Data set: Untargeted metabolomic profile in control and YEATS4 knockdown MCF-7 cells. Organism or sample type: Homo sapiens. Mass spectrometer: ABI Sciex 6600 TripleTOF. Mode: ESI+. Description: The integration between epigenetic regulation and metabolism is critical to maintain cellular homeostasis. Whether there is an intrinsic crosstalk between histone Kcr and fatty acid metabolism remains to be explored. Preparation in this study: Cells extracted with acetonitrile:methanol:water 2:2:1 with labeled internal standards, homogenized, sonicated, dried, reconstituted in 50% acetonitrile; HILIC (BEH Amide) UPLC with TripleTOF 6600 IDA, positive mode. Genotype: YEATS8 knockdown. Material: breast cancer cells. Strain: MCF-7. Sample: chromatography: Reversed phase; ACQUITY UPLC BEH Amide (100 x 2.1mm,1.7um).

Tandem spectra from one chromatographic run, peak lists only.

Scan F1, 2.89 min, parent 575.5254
Tall (above 20% of base peak): [575.526]
Medium (5-20%): [81.073,95.084,104.113,109.103,237.223,262.058,263.060,265.264,566.456]
Short (below 5%): [67.056,69.073,83.088,86.102,97.110,121.105,184.086,548.442]

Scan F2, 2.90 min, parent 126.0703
Tall (above 20% of base peak): [40.021,42.036,44.050,46.960,49.056,50.965,52.942,54.039,58.045,62.939,66.037,67.032,81.049,82.031,94.042,95.028,109.044,126.069]

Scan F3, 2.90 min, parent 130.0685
Tall (above 20% of base peak): [53.039,56.051,77.044,84.045,103.055,130.068]
Medium (5-20%): [41.039,44.014,50.926,51.026,52.915,55.055,57.037,59.039,59.917,60.081,70.067,128.054]

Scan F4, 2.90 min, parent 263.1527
Tall (above 20% of base peak): [86.098]
Medium (5-20%): [56.052,57.053,61.012,80.055,104.057,107.085,114.995,124.116,130.068,132.013,138.095,149.083,158.076,172.122,173.080,174.013,190.223]

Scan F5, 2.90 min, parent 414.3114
Tall (above 20% of base peak): [61.043,85.030,86.097,101.073,102.061,130.057,136.061,147.081,187.075,191.963,204.109,205.110,218.071,250.104,263.088,268.246,274.150,327.875]

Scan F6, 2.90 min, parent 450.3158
Tall (above 20% of base peak): [86.098,104.110,136.068,391.242,450.315]
Medium (5-20%): [44.051,81.942,125.010,142.019,170.052,181.027,264.160,309.252,327.995,356.064,366.113,390.034,414.337]

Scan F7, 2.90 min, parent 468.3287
Tall (above 20% of base peak): [104.110,184.080,468.332]
Medium (5-20%): [450.318]
Short (below 5%): [86.100,285.253]

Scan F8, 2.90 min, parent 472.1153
Tall (above 20% of base peak): [104.110,184.080,450.315,468.329]
Medium (5-20%): [285.253]
Short (below 5%): [86.101,155.036,258.121,327.300]

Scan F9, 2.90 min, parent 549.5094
Tall (above 20% of base peak): [104.112,184.080,367.335,508.362,549.509]
Medium (5-20%): [69.072,71.091,81.074,83.086,85.092,95.087,97.107,98.987,109.107,121.105,219.219,239.247,490.364]

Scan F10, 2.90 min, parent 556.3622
Tall (above 20% of base peak): [86.100,104.110,105.118,244.025,384.343,415.328,457.225,495.322,538.346,549.512]
Medium (5-20%): [60.013,73.038,133.887,144.888,181.042,184.059,184.968,240.102]

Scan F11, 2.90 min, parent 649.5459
Tall (above 20% of base peak): [81.073,86.894,91.059,100.882,104.105,142.119,157.928,161.978,184.042,209.853,233.103,241.090,246.013,271.300,292.920,339.072,538.310,556.327]

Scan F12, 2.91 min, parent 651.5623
Tall (above 20% of base peak): [649.536,651.569]
Medium (5-20%): [131.088,157.104,184.078,198.908,262.898,264.951,267.283,371.690,390.201,407.375,407.906,410.655,410.934,411.368,415.927,557.832]

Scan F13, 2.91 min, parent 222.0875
Tall (above 20% of base peak): [56.051,61.014,84.048,104.057,110.065,133.034]
Medium (5-20%): [72.049,74.026,87.033,98.978,119.077,128.076,130.056,150.063,174.085]
Short (below 5%): [45.033,57.036,72.929]

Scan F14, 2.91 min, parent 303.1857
Tall (above 20% of base peak): [61.012,86.993,132.015,151.054,182.161,240.146,258.162]
Medium (5-20%): [50.989,56.052,66.930,86.007,95.087,102.051,104.060,110.065,114.935,126.056,128.071]

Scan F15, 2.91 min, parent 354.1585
Tall (above 20% of base peak): [130.067,150.061,152.075,163.094,181.106,182.161,207.085,225.096,267.119,275.126,281.145,292.154,293.130]
Medium (5-20%): [121.099,134.059,157.083,158.103,159.106]

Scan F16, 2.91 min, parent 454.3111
Tall (above 20% of base peak): [44.051,313.284]
Medium (5-20%): [62.061,282.291]
Short (below 5%): [155.011,198.059,216.071,239.245,393.258]

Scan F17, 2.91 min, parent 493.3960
Tall (above 20% of base peak): [184.078,313.286]
Medium (5-20%): [104.112,155.015,282.293,312.295]
Short (below 5%): [46.000,71.076,86.105,91.059,95.076,109.084,124.024,165.169,185.079,247.013,255.028,257.253]

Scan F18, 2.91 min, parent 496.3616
Tall (above 20% of base peak): [104.110,184.080,496.361]
Medium (5-20%): [478.349]
Short (below 5%): [86.098]

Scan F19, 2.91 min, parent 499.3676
Tall (above 20% of base peak): [104.110,184.080,478.349,496.361]
Medium (5-20%): [313.281]
Short (below 5%): [186.082,499.371]

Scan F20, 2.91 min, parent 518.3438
Tall (above 20% of base peak): [104.109,184.078,457.219,459.261,499.362,518.351]
Medium (5-20%): [86.102,155.873,159.064,184.223,185.081,186.084,230.134,314.287,324.031,335.260,475.252,481.369]

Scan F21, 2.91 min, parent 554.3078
Tall (above 20% of base peak): [104.112,457.216]
Medium (5-20%): [59.931,71.041,83.048,86.092,115.963,179.047,184.082,184.976,203.892,242.027,279.831,340.056,342.054,459.261,518.274,536.280]

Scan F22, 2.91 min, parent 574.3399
Tall (above 20% of base peak): [262.061,574.340]
Medium (5-20%): [104.109,182.099,313.284,364.096,556.303]
Short (below 5%): [86.105,136.066,146.869,195.074,242.948,263.058,269.179,314.833,327.170,346.890,457.210]

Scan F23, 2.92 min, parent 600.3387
Tall (above 20% of base peak): [362.088,574.337,600.346]
Medium (5-20%): [86.100,104.110,133.102,208.090,262.063,266.110,288.060,313.289,314.282,344.090,539.204,574.522,582.330]
Short (below 5%): [166.064,182.091]

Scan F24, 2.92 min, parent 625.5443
Tall (above 20% of base peak): [625.549]
Medium (5-20%): [67.055,83.091,95.087,109.112,119.089,135.124,313.286,339.305,362.085,482.272,600.336]
Short (below 5%): [77.041,79.057,93.068,97.068,105.083,107.075]

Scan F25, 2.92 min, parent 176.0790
Tall (above 20% of base peak): [40.913,56.051,56.929,58.058,59.083,59.951,61.015,62.909,66.928,68.889,74.933,76.930,104.909,105.860,110.151,112.947,130.073,133.054]

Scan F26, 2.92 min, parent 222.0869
Tall (above 20% of base peak): [56.050,61.011,98.980,104.056,110.062,128.076,133.036,174.076]
Medium (5-20%): [45.035,72.046,74.024,84.045,87.028,102.057,130.055,150.064,158.099]
Short (below 5%): [55.019]

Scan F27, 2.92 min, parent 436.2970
Tall (above 20% of base peak): [44.053,44.990,45.923,56.052,61.011,74.959,84.045,98.980,102.057,104.054,104.992,110.059,128.079,130.046,133.033,174.078,376.263,389.163]

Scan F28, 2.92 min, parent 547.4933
Tall (above 20% of base peak): [184.080,547.491]
Medium (5-20%): [42.035,57.070,67.054,69.076,83.089,95.093,97.104,104.109,107.098,109.104,111.119,121.108,123.116,135.120,149.136,262.053]

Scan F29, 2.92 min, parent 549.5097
Tall (above 20% of base peak): [549.509]
Medium (5-20%): [83.085,97.110,99.121,121.105,123.118,135.122,237.229,239.251,547.494]
Short (below 5%): [44.933,69.072,71.095,81.075,85.073,95.091,109.101,111.113]

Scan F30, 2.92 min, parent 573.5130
Tall (above 20% of base peak): [86.098,95.086,97.104,104.112,111.117,125.985,236.855,237.223,262.069,263.055,263.236,273.915,285.020,408.721,421.268,473.669,549.515,554.064]

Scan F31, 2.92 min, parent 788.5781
Tall (above 20% of base peak): [575.529,603.563,760.602]
Medium (5-20%): [125.164,184.082,194.838,224.953,352.292,417.309,535.414,535.587,536.690,539.151,562.985,621.520,623.565,749.461,782.194]

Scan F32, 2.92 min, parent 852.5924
Tall (above 20% of base peak): [575.519]
Medium (5-20%): [145.046,155.971,199.982,246.982,260.207,339.294,411.775,491.737,508.460,517.419,575.111,578.432,603.566,667.553,671.029,676.340,788.622]

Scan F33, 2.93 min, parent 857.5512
Tall (above 20% of base peak): [92.964,154.960,159.985,167.854,214.150,241.904,317.286,364.064,570.698,575.546,592.979,597.518,660.112,671.113,754.942,764.280,821.977,852.141]

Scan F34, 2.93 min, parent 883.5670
Tall (above 20% of base peak): [143.178,154.976,162.836,204.995,210.888,220.796,259.731,267.229,498.279,597.512,606.587,616.192,623.505,650.406,736.006,778.476,785.247,883.564]

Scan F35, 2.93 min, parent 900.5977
Tall (above 20% of base peak): [623.522]
Medium (5-20%): [103.994,150.911,186.101,190.935,265.127,278.340,293.228,365.924,563.656,625.528,630.222,632.196,696.358,757.117,764.059,859.958,883.576]

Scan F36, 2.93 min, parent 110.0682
Tall (above 20% of base peak): [54.045,58.074,82.071]
Medium (5-20%): [40.009,44.006,46.015,50.013,52.029,52.990,54.941,65.053,66.036,66.920,69.047,76.920,77.996,78.919,81.043]

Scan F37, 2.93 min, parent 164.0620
Tall (above 20% of base peak): [68.024,92.025,96.056,119.037,121.062,147.036,164.065]
Medium (5-20%): [40.020,45.003,48.013,49.985,52.019,67.030,69.045,94.044,125.870,154.920,159.150]

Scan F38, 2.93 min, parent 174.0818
Tall (above 20% of base peak): [57.034,74.025,74.932,84.050,110.062,130.067,146.065]
Medium (5-20%): [45.036,55.017,56.049,68.048,71.048,81.071,86.102,118.084,119.040,128.071,154.855]

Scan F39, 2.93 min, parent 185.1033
Tall (above 20% of base peak): [82.070,110.068]
Medium (5-20%): [58.072]
Short (below 5%): [54.042]

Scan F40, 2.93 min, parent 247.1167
Tall (above 20% of base peak): [54.041,58.071,110.068,118.072,130.067,132.089,136.066,146.065,159.093,170.063,188.077]
Medium (5-20%): [43.017,69.021,69.899,82.066,117.058,141.094,142.067]

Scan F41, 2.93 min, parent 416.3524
Tall (above 20% of base peak): [85.034,136.065,416.356]
Medium (5-20%): [60.087,71.086,73.031,86.100,101.063,109.103,111.046,121.105,129.064,130.065,132.081,133.076,142.072,159.099,237.236]

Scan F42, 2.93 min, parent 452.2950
Tall (above 20% of base peak): [44.050,311.272]
Short (below 5%): [62.061,69.072,81.074,83.092,85.104,216.075,219.220,237.232,280.278]

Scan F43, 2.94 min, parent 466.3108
Tall (above 20% of base peak): [44.050,104.109,184.078,311.270,325.287,466.311]
Medium (5-20%): [57.022,62.065,69.066,86.096,95.087,123.124,135.127,142.022,166.069,197.251,294.285,448.298]

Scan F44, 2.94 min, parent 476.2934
Tall (above 20% of base peak): [433.245]
Medium (5-20%): [67.054,72.928,86.098,120.969,146.009,313.289,325.292,335.275,415.247,466.311]
Short (below 5%): [97.025,104.117,132.099,136.061,163.021,164.004,172.193]

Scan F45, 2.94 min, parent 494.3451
Tall (above 20% of base peak): [104.110,184.080,494.349]
Medium (5-20%): [476.328]
Short (below 5%): [86.098,311.275]

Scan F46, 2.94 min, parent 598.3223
Tall (above 20% of base peak): [104.112,184.078,476.337,494.343]
Medium (5-20%): [258.119,311.270,362.093,598.319]
Short (below 5%): [86.101,185.083,353.316,361.104,417.248,537.159]

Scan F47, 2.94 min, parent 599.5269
Tall (above 20% of base peak): [95.087,109.106,313.281,344.082,362.106,363.094,599.519]
Medium (5-20%): [67.055,157.109,179.798,203.180,239.229,296.679,314.982,361.099,367.448,503.361,520.390]

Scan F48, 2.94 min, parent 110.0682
Tall (above 20% of base peak): [54.044,82.071]
Medium (5-20%): [52.029,58.073]
Short (below 5%): [44.948,50.013,66.039,84.873,86.066,100.082]

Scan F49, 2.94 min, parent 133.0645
Tall (above 20% of base peak): [54.042,74.930]
Medium (5-20%): [42.043,43.028,52.071,52.934,55.007,58.070,59.982,61.043,62.906,69.070,69.913,70.073,73.037,82.073,93.053,110.080]

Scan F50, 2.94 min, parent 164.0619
Tall (above 20% of base peak): [119.040,121.056]
Medium (5-20%): [68.024,69.047,92.026,147.038,164.061]
Short (below 5%): [42.040,67.027,81.038,94.046,96.058,99.009,118.055,122.040,136.068,137.058,137.849]

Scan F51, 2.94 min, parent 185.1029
Tall (above 20% of base peak): [82.073,110.068]
Medium (5-20%): [58.071]

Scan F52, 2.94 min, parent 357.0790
Tall (above 20% of base peak): [82.071,110.068]
Medium (5-20%): [58.070]
Short (below 5%): [54.045,231.030]

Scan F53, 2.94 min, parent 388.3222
Tall (above 20% of base peak): [71.085,85.031,101.063,111.046,129.059,388.326]
Medium (5-20%): [57.069,119.014,135.060,221.863,233.845,241.856,260.758,288.129,311.250,329.141,342.168,370.185]

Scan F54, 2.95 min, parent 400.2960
Tall (above 20% of base peak): [57.071,74.031,87.056,88.039,116.039,129.061,133.067,173.060,211.215,240.243,268.234]
Medium (5-20%): [69.050,77.013,81.066,85.035,95.086,99.884,101.068]

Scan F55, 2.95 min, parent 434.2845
Tall (above 20% of base peak): [44.047,58.947,87.061,112.887,133.067,148.970,149.858,211.209,239.260,254.232,254.826,292.228,294.821,296.324,310.350,319.089,374.423,402.384]

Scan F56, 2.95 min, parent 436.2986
Tall (above 20% of base peak): [44.050,47.063,67.983,191.893,192.829,240.174,243.939,265.257,294.744,296.079,296.948,319.157,346.913,376.283,403.450,406.284,418.671,434.317]

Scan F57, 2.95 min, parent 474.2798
Tall (above 20% of base peak): [170.030,172.033,413.219,431.238]
Medium (5-20%): [43.999,66.075,155.036,164.168,188.075,202.050,268.865,279.063,311.267,319.152,324.666,327.041,361.818,383.189]

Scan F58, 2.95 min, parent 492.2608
Tall (above 20% of base peak): [184.080,341.316,482.343]
Medium (5-20%): [104.115,185.086,310.321,421.280,431.212,464.335]
Short (below 5%): [44.053,60.083,62.062,86.102,136.068,142.032,285.286,299.278,339.307]

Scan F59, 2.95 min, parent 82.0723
Tall (above 20% of base peak): [40.019,41.025,42.038,44.998,45.983,48.965,54.046,54.965,59.976,60.083,64.939,66.047,67.044,68.061,71.934,77.001,77.893,78.943]

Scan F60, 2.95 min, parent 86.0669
Tall (above 20% of base peak): [40.932,41.040,42.034,43.059,44.017,46.902,49.972,52.029,53.060,54.044,56.050,58.071,60.921,61.036,61.983,68.045,69.009,86.068]

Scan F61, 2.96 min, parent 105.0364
Tall (above 20% of base peak): [51.023,77.039]
Medium (5-20%): [42.028,43.966,45.057,48.045,49.009,50.017,52.063,53.037,53.973,55.084,56.044,58.065,59.071,64.021,64.895,65.075]

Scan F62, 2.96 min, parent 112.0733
Tall (above 20% of base peak): [41.013,42.035,43.021,45.035,53.035,54.046,55.037,56.051,67.033,68.012,69.044,77.996,82.054,83.059,84.080,94.043,95.023,99.938]

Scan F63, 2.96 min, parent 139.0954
Tall (above 20% of base peak): [41.916,45.018,50.003,53.901,54.054,55.027,56.964,57.893,59.018,66.011,82.069,93.051,95.030,110.078,112.044,123.091,129.975,133.823]

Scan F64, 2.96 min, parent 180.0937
Tall (above 20% of base peak): [77.040,105.036]
Medium (5-20%): [53.038]

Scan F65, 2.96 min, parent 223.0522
Tall (above 20% of base peak): [45.030,53.038,65.961,67.984,71.985,72.940,77.038,88.023,89.063,91.053,97.969,105.039,111.100,120.080,121.006,123.966,149.021,179.060]

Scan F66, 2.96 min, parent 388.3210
Tall (above 20% of base peak): [60.081,85.030,89.065,101.061,111.046,129.057,145.058,357.904]
Medium (5-20%): [57.074,72.080,76.964,92.073,97.895,99.062,136.070,144.882,178.035,265.798]

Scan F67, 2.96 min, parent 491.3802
Tall (above 20% of base peak): [184.078]
Short (below 5%): [86.100,93.889,430.191]

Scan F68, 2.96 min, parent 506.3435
Tall (above 20% of base peak): [44.052,62.067,86.102,104.106,112.126,123.059,142.018,151.053,184.084,195.974,212.103,228.030,236.181,239.810,248.189,260.064,301.941,365.317]

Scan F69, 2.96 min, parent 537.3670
Tall (above 20% of base peak): [184.078,416.052]
Medium (5-20%): [55.903,86.096,125.848,147.070,148.069,149.045,159.910,186.222,211.111,281.064,282.057,282.296,342.025,365.317,462.211,504.146]

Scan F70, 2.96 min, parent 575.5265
Tall (above 20% of base peak): [575.526]
Medium (5-20%): [83.088,109.101,149.138,237.232,265.269]
Short (below 5%): [55.052,67.055,69.070,79.057,97.104,111.122,121.105,123.116,135.112,184.080,219.214,526.235]

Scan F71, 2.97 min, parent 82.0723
Tall (above 20% of base peak): [40.022,41.022,41.915,42.035,44.014,46.947,50.015,50.996,52.030,52.943,54.043,55.007,55.954,62.950,63.986,66.016,68.024,69.996]

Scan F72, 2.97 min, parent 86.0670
Tall (above 20% of base peak): [41.040,41.907,44.015,47.977,49.929,51.974,53.925,56.050,58.075,61.943,63.945,65.062,70.960,81.889,81.996,86.068]

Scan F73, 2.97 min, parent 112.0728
Tall (above 20% of base peak): [41.031,42.036,43.041,45.959,51.969,53.038,54.042,58.984,67.035,70.100,77.081,82.074,83.076,84.077,92.960,94.047,95.028,104.964]

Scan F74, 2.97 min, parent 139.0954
Tall (above 20% of base peak): [93.047]
Medium (5-20%): [41.039,43.030,48.057,49.030,52.009,54.040,54.941,57.034,65.042,66.036,82.071,94.062,109.950,112.111,113.920,121.045,123.096]
